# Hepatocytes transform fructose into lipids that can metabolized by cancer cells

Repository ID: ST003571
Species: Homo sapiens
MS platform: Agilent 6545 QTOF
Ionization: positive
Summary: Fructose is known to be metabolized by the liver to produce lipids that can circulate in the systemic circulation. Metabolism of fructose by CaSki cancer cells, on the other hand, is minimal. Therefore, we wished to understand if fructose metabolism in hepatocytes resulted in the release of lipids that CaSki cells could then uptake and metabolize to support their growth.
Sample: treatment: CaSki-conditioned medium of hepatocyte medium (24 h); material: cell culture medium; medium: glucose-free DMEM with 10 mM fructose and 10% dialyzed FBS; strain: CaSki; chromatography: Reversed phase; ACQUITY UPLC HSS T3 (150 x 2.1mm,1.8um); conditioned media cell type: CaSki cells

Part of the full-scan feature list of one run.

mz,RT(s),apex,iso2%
310.3,360,7.3e2,-
328.4,361,8.1e2,-
441.4,373,7.0e2,-
336.3,373,2.2e3,-
220.2,373,8.3e2,-
376.3,374,6.7e2,-
748.8,375,9.3e2,-
748.8,380,9.5e2,-
576.3,383,2.0e3,-
283.3,383,1.5e3,-
433.2,383,1.2e3,-
590.3,384,1.4e3,-
570.5,387,7.0e2,-
352.3,390,9.3e2,-
439.4,390,8.6e2,-
748.8,391,1.0e3,-
237.1,393,6.7e2,-
748.8,395,8.6e2,-
526.4,402,8.9e2,-
748.8,402,8.7e2,-
482.4,408,9.5e2,-
498.3,410,8.2e2,-
411.2,411,1.1e3,-
283.3,411,1.5e3,-
748.8,412,9.3e2,-
438.4,412,7.8e2,-
748.8,427,1.0e3,-
283.3,433,1.5e3,-
740.4,444,1.6e3,-
681.3,445,4.5e3,8
752.4,445,1.0e3,-
918.6,445,7.5e2,-
654.3,446,9.2e4,5
724.4,446,4.0e4,7
637.3,446,3.7e4,5
738.4,446,1.8e4,-
659.3,446,7.4e3,7
675.3,446,1.7e3,-
710.4,447,7.0e2,-
748.8,450,9.8e2,-
234.2,451,6.2e3,-
283.3,453,1.6e3,-
430.4,459,7.0e2,-
256.3,461,2.7e3,-
756.4,468,7.0e2,-
283.3,470,1.5e3,-
748.8,470,8.2e2,-
748.8,475,7.1e2,-
440.4,476,1.1e3,-
748.8,478,8.3e2,-
440.4,480,1.0e4,6
283.3,484,1.8e3,-
336.3,485,7.0e2,-
441.4,485,9.6e2,-
376.3,485,8.3e2,-
594.8,486,1.4e3,-
354.3,486,9.8e2,-
792.8,486,8.0e2,-
248.2,494,1.1e3,-
748.8,496,7.4e2,-
270.3,498,7.8e2,-
748.8,503,7.1e2,-
645.5,516,8.0e2,-
748.8,517,7.3e2,-
283.3,517,1.7e3,-
623.5,521,7.3e2,-
601.4,529,7.5e2,-
430.4,531,1.5e3,-
248.2,532,1.8e3,-
748.8,532,7.6e2,-
579.4,532,7.3e2,-
221.2,533,7.2e2,-
408.3,534,4.9e3,-
175.1,534,9.4e2,-
487.4,534,2.3e3,-
430.4,534,2.3e3,-
424.3,534,1.6e3,-
193.2,534,1.3e3,-
473.4,535,8.0e3,6
250.2,535,1.2e3,-
228.2,535,4.0e3,-
748.8,535,7.2e2,-
226.2,536,8.3e2,-
211.2,536,1.1e3,-
748.8,541,7.8e2,-
535.4,542,6.9e2,-
748.8,544,7.2e2,-
748.8,554,7.0e2,-
792.8,559,7.3e2,-
792.8,565,6.9e2,-
244.2,566,7.6e2,-
748.8,566,7.4e2,-
175.1,566,7.4e2,-
473.4,567,6.5e3,6
228.2,567,2.9e3,-
424.3,567,1.3e3,-
221.2,567,8.9e2,-
211.2,567,8.8e2,-
488.5,567,7.0e2,-
266.2,567,6.9e2,-
